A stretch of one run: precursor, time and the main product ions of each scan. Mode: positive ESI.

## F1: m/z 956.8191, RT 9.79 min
main peaks [over 15%]: 874.6924 / 956.8091
other peaks [up to 15%]: 59.0655 / 88.1125 / 594.4490 / 609.4824 / 610.4919 / 611.4962 / 623.5073 / 635.4920 / 798.6605 / 871.6493 / 871.6754 / 871.8865 / 873.6951 / 876.6418 / 898.6990 / 921.7823 / 939.7088 / 939.7670 / 939.8401 / 939.8720

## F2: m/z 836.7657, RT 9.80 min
main peaks [over 15%]: 88.1142 / 836.7604
other peaks [up to 15%]: 521.4413 / 523.4717 / 549.4918 / 551.5028 / 563.4602 / 575.5137 / 577.5159 / 605.5485 / 819.6941 / 834.0083 / 834.0904

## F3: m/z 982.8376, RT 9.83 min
main peaks [over 15%]: 900.7109 / 982.8337
other peaks [up to 15%]: 88.1127 / 798.6669 / 824.6528 / 824.6921 / 897.6832 / 897.7320 / 899.6954 / 924.7127 / 965.7300

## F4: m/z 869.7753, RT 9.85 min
main peaks [over 15%]: 547.4715 / 548.4745 / 571.4713 / 572.4738 / 573.4851 / 574.4891 / 575.5012 / 576.5054 / 595.4715 / 596.4741 / 598.4896 / 600.5051 / 602.5207 / 624.5049 / 852.7126
other peaks [up to 15%]: 241.1952 / 259.2050 / 261.2217 / 269.2267 / 285.2406 / 287.2365 / 313.2750 / 314.2758 / 337.2735 / 338.2776 / 549.4847 / 550.4850 / 569.4528 / 570.4567 / 597.4811 / 599.5031 / 601.5159 / 604.5349 / 623.5011 / 834.6982 / 866.9733

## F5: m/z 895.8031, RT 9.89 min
main peaks [over 15%]: 573.4857 / 574.4890 / 576.5038 / 596.4728 / 597.4859 / 598.4882 / 599.5015 / 600.5033 / 601.5165 / 602.5198 / 624.5039 / 878.7268
other peaks [up to 15%]: 203.1792 / 259.2068 / 261.2201 / 263.2374 / 269.2260 / 287.2364 / 288.2398 / 311.2584 / 337.2742 / 338.2765 / 339.2884 / 547.4698 / 548.4718 / 575.4991 / 595.4696 / 622.4882 / 623.4979 / 626.5187 / 649.5219 / 650.5184 / 860.7103 / 892.8912

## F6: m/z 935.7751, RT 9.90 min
main peaks [over 15%]: 850.6917 / 935.7728
other peaks [up to 15%]: 59.0624 / 823.6609 / 849.6984 / 853.7121 / 891.6807

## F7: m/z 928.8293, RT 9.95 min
main peaks [over 15%]: 102.1284 / 928.8242
other peaks [up to 15%]: 60.0834 / 100.1138 / 593.2579 / 863.5820 / 911.7182 / 925.8655

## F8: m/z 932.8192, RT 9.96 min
main peaks [over 15%]: 587.5018 / 635.4990 / 647.5001 / 850.6946 / 914.8261 / 915.7411
other peaks [up to 15%]: 88.1126 / 262.2496 / 311.2370 / 337.2776 / 585.4878 / 610.5953 / 611.4990 / 849.6788 / 897.7327

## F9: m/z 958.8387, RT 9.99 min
main peaks [over 15%]: 876.7110
other peaks [up to 15%]: 88.1135 / 102.1283 / 103.1315 / 599.4984 / 611.5087 / 613.5171 / 620.4695 / 625.5167 / 659.5538 / 685.5341 / 873.9466 / 875.7040 / 900.6871 / 900.7228 / 926.7870 / 940.8771 / 941.7513 / 941.7826

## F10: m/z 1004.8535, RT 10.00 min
main peaks [over 15%]: 1004.8508
other peaks [up to 15%]: 100.1161 / 102.1297 / 599.4899 / 601.5100 / 902.7091 / 903.7169 / 919.7103 / 919.7606 / 941.6280 / 944.6732

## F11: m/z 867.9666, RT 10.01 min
main peaks [over 15%]: 88.1140 / 89.1179 / 116.1440 / 563.7982 / 564.7934 / 577.5122 / 578.5242 / 579.4950 / 580.5220
other peaks [up to 15%]: 552.5056 / 563.7742 / 565.7934 / 579.5209 / 611.8869 / 799.6862 / 850.7355 / 865.0138

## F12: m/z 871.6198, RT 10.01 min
main peaks [over 15%]: 572.4737 / 573.4845 / 574.4872 / 575.4998 / 576.5031 / 597.4850 / 598.4878 / 599.5009 / 600.5031 / 836.7185 / 854.7265
other peaks [up to 15%]: 163.1486 / 239.2366 / 243.2106 / 244.2141 / 245.2269 / 261.2213 / 262.2248 / 263.2372 / 264.2403 / 313.2741 / 314.2766 / 317.2479 / 318.2496 / 337.2735 / 338.2766 / 339.2904 / 524.4526 / 571.4697 / 577.5179 / 578.5186 / 601.5180 / 602.5206 / 626.5168 / 853.7209 / 868.9648

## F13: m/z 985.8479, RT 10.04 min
main peaks [over 15%]: 903.7271
other peaks [up to 15%]: 88.1145 / 102.1293 / 184.0725 / 323.1961 / 325.2141 / 327.2267 / 600.5145 / 621.4597 / 621.5008 / 622.4940 / 637.4959 / 639.4911 / 639.5125 / 647.4889 / 647.5135 / 661.4818 / 686.5276 / 799.6622 / 900.7006 / 901.6859 / 901.7431 / 902.7214 / 902.7537 / 903.8096 / 925.6757 / 925.7097 / 925.7356 / 925.7637 / 926.6485 / 927.6915 / 927.7204 / 941.7081 / 950.8928 / 968.7965 / 968.9217

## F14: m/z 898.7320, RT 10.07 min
main peaks [over 15%]: 598.4895 / 599.4950 / 600.5051 / 601.5098 / 602.5204 / 603.5232 / 881.7467
other peaks [up to 15%]: 243.2106 / 261.2208 / 262.2249 / 263.2354 / 337.2729 / 338.2770 / 339.2876 / 340.2930 / 549.4825 / 550.4888 / 551.4932 / 573.4830 / 574.4889 / 575.4933 / 576.5062 / 577.5080 / 597.4864 / 604.5370 / 605.5374 / 623.5031 / 624.5057 / 625.5081 / 626.5197 / 627.5213 / 652.5378 / 653.5406 / 863.7371 / 880.7438 / 895.9028

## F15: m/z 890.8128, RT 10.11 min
main peaks [over 15%]: 88.1138 / 577.5176 / 890.8079
other peaks [up to 15%]: 575.5008 / 579.5313 / 591.4993 / 603.5304 / 617.5128 / 873.7477 / 887.9520

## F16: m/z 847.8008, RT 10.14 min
main peaks [over 15%]: 547.4694 / 548.4726 / 549.4837 / 550.4869 / 573.4842 / 574.4874 / 575.4993 / 576.5021 / 601.5161 / 602.5187 / 830.7265
other peaks [up to 15%]: 123.1175 / 135.1170 / 211.2064 / 237.2216 / 239.2372 / 245.2265 / 246.2301 / 263.2373 / 264.2411 / 265.2524 / 285.2428 / 311.2589 / 313.2746 / 314.2780 / 319.2632 / 337.2732 / 339.2896 / 340.2926 / 551.5015 / 552.5081 / 577.5163 / 578.5203 / 604.5341 / 812.7174 / 845.0482

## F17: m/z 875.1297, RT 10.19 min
main peaks [over 15%]: 575.4987 / 576.5040 / 577.5070 / 599.5015 / 600.5046 / 601.5079 / 857.7464
other peaks [up to 15%]: 239.2375 / 245.2260 / 246.2300 / 261.2211 / 262.2242 / 263.2369 / 264.2408 / 265.2461 / 313.2740 / 314.2775 / 337.2731 / 338.2774 / 573.4860 / 574.4896 / 578.5198 / 579.5235 / 602.5212 / 603.5236 / 839.7369 / 871.9753

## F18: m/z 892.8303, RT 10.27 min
main peaks [over 15%]: 88.1138 / 892.8204
other peaks [up to 15%]: 262.2525 / 549.4879 / 575.5015 / 576.5055 / 577.5158 / 590.5215 / 593.5126 / 605.5514 / 610.4838 / 611.4966 / 612.5001 / 612.6061 / 619.5287 / 624.5035 / 827.6585 / 857.7034 / 875.7471 / 889.9067 / 889.9743

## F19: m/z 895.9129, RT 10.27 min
main peaks [over 15%]: 88.1135 / 89.1169 / 827.7048
other peaks [up to 15%]: 116.1447 / 576.5071 / 577.4995 / 578.5173 / 579.5254 / 580.5280 / 597.4866 / 860.7216 / 878.7178 / 892.7485

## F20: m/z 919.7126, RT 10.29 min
main peaks [over 15%]: 88.1140 / 919.7047
other peaks [up to 15%]: 89.1171 / 575.5021 / 576.5051 / 603.5289 / 604.5396 / 853.7272 / 916.9076

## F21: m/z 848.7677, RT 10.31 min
main peaks [over 15%]: 549.4836 / 551.4996 / 575.4987 / 577.5134 / 603.5300 / 831.7401 / 848.7640
other peaks [up to 15%]: 95.0869 / 121.1017 / 123.1175 / 135.1171 / 237.2211 / 239.2366 / 247.2423 / 263.2369 / 265.2522 / 311.2583 / 313.2736 / 339.2894 / 547.4702 / 547.7355 / 550.4686 / 551.0187 / 573.6691 / 576.5063 / 576.8865 / 577.0695 / 813.7287 / 846.0609

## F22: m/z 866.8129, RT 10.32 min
main peaks [over 15%]: 866.8082
other peaks [up to 15%]: 59.0652 / 60.0803 / 88.1141 / 102.1335 / 524.4646 / 550.4867 / 551.4772 / 551.5031 / 575.5054 / 578.5143 / 579.5229 / 580.5138 / 623.5004 / 765.6193 / 806.7144

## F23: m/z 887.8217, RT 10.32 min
main peaks [over 15%]: 587.5032 / 588.5071 / 589.5190 / 590.5223 / 599.5029 / 600.5054 / 602.5200 / 870.7607
other peaks [up to 15%]: 261.2211 / 263.2383 / 327.2884 / 563.4995 / 564.5068 / 574.4901 / 575.5005 / 576.5020 / 591.5314 / 592.5350 / 601.5168 / 604.5345 / 613.5186 / 613.6075 / 614.5186 / 616.5377 / 628.5359 / 852.7512 / 869.8524 / 884.9413

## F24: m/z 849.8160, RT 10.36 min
main peaks [over 15%]: 549.4866 / 550.4903 / 551.5015 / 552.5039 / 575.5007 / 576.5040 / 578.5198
other peaks [up to 15%]: 239.2371 / 240.2401 / 245.2271 / 263.2373 / 264.2404 / 313.2741 / 314.2776 / 547.4731 / 548.4734 / 574.6656 / 577.5168 / 603.5320 / 604.5374 / 814.7328 / 832.7442 / 847.0565

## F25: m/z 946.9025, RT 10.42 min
main peaks [over 15%]: 88.1136 / 89.1166 / 102.1286
other peaks [up to 15%]: 664.4411 / 943.8566

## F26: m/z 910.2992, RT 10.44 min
main peaks [over 15%]: 606.8483 / 910.2972
other peaks [up to 15%]: 88.1130 / 89.1155 / 604.8425 / 605.8458 / 607.8281 / 607.8571 / 608.8201 / 608.8585 / 609.8653 / 610.8461 / 610.8752 / 611.8810 / 612.8768 / 612.8967 / 613.8849 / 628.5355 / 783.7022 / 891.7300 / 907.4116

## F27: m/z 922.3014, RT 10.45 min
main peaks [over 15%]: 922.2988
other peaks [up to 15%]: 102.1282 / 577.5183 / 615.8945 / 616.8986 / 617.8977 / 623.5027 / 625.5179 / 633.8505 / 649.5098 / 919.7740

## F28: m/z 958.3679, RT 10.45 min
main peaks [over 15%]: 88.1134 / 102.1273 / 958.3799
other peaks [up to 15%]: 59.0639 / 74.0988 / 100.1136 / 563.5058 / 589.5237 / 604.5457 / 651.5289 / 851.5077 / 939.8511 / 955.8524

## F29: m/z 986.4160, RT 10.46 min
main peaks [over 15%]: 102.1287 / 986.4122
other peaks [up to 15%]: 60.0835 / 88.1135 / 100.1208 / 101.1124 / 103.0870 / 103.1319 / 116.1470 / 604.5224 / 969.6625 / 969.6955 / 969.7504 / 984.8646

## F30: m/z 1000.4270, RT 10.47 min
main peaks [over 15%]: 102.1293 / 894.8683 / 1000.4286
other peaks [up to 15%]: 88.1129 / 89.1142 / 102.0926 / 116.1477 / 117.1088 / 264.2734 / 549.4839 / 604.5388 / 614.6284 / 630.5905 / 651.5307 / 653.5172 / 655.5477 / 679.5475 / 699.5345 / 893.6443 / 894.8368 / 906.7575 / 931.7794 / 932.7468 / 932.7674 / 940.7210 / 945.7067

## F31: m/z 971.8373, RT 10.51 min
main peaks [over 15%]: 88.1136 / 954.7012
other peaks [up to 15%]: 89.1166 / 100.1123 / 551.5108 / 577.5068 / 622.2914 / 845.5552 / 846.5558 / 864.5452 / 894.6354 / 894.6702 / 906.6392 / 954.6511 / 954.7983 / 954.8218 / 954.8493 / 954.8891

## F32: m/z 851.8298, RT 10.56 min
main peaks [over 15%]: 551.5020 / 552.5050 / 577.5169 / 578.5200
other peaks [up to 15%]: 239.2376 / 240.2409 / 265.2532 / 266.2562 / 313.2737 / 549.4859 / 550.4897 / 576.6776 / 579.5310 / 580.5340 / 605.5473 / 606.5541 / 834.7601 / 849.0638

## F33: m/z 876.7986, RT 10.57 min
main peaks [over 15%]: 575.5003 / 577.5150 / 579.5247 / 603.5302 / 859.7709 / 876.7953
other peaks [up to 15%]: 135.1174 / 239.2372 / 247.2425 / 265.2524 / 313.2742 / 339.2895 / 578.5372 / 578.9059 / 579.0937 / 579.2751 / 601.6122 / 604.5640 / 604.9519 / 605.1436 / 605.5328 / 841.7617 / 873.9996

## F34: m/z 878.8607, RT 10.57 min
main peaks [over 15%]: 577.5155 / 578.5196 / 579.5225 / 603.5334 / 604.5358 / 605.5385
other peaks [up to 15%]: 239.2377 / 240.2414 / 247.2432 / 265.2530 / 266.2570 / 313.2743 / 314.2784 / 339.2902 / 340.2932 / 575.5025 / 576.5066 / 580.5360 / 581.5390 / 606.5536 / 607.5541 / 843.7672 / 861.7792 / 875.9953

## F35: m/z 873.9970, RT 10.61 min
main peaks [over 15%]: 575.5025 / 576.5057 / 599.5038 / 600.5071 / 856.7473
other peaks [up to 15%]: 263.2332 / 337.2686 / 369.3557 / 573.4825 / 574.4916 / 574.5935 / 577.5118 / 578.5291 / 591.5274 / 601.5218 / 602.5203 / 744.6500 / 758.5646 / 786.5857 / 786.6088

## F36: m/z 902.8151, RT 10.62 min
main peaks [over 15%]: 601.5148 / 603.5298 / 605.5449 / 629.5473 / 885.7861 / 902.8110
other peaks [up to 15%]: 245.2261 / 247.2421 / 263.2369 / 265.2521 / 267.2676 / 319.2622 / 337.2731 / 339.2891 / 341.3043 / 575.5013 / 577.5172 / 605.1367 / 867.7766 / 899.9288

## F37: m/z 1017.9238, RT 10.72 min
main peaks [over 15%]: 369.3506 / 1017.9337
other peaks [up to 15%]: 102.1292 / 161.1331 / 243.2090 / 647.5801 / 649.5820 / 729.6465 / 729.6749 / 737.6999 / 883.7630 / 883.7910 / 893.7906 / 916.9068 / 957.7186 / 957.7545 / 959.7809 / 959.8192 / 1014.7764

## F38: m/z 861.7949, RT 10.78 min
main peaks [over 15%]: 577.5179 / 579.5327 / 605.5475 / 861.7897
other peaks [up to 15%]: 239.2379 / 265.2492 / 267.2715 / 313.2679 / 341.3091 / 551.5015 / 561.5293 / 562.4715 / 562.5150 / 562.5378 / 563.5331 / 564.4940 / 564.5388 / 573.4806 / 574.4951 / 575.4855 / 576.5043 / 587.5467 / 588.5163 / 588.5417 / 590.5391 / 602.5174 / 826.7511 / 843.7908 / 844.7838

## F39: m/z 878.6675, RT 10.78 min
main peaks [over 15%]: 577.5165 / 579.5318 / 605.5474
other peaks [up to 15%]: 239.2378 / 265.2530 / 267.2685 / 313.2740 / 341.3055 / 551.5027 / 575.6774 / 578.5249 / 603.6219 / 607.5586 / 861.7892 / 876.0110

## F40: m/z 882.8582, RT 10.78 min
main peaks [over 15%]: 578.5200 / 579.5246 / 580.5290 / 581.5354 / 582.5416 / 583.5461 / 606.5530 / 607.5556 / 608.5596 / 609.5619
other peaks [up to 15%]: 552.5107 / 577.5164 / 605.5483 / 865.8013

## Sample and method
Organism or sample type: Homo sapiens
Run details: material: plasma; clinical group: scleroderma, high risk, normal pulmonary pressures; treatment: peak exercise; method: reversed-phase LC-MS, positive mode, QTOF
Project: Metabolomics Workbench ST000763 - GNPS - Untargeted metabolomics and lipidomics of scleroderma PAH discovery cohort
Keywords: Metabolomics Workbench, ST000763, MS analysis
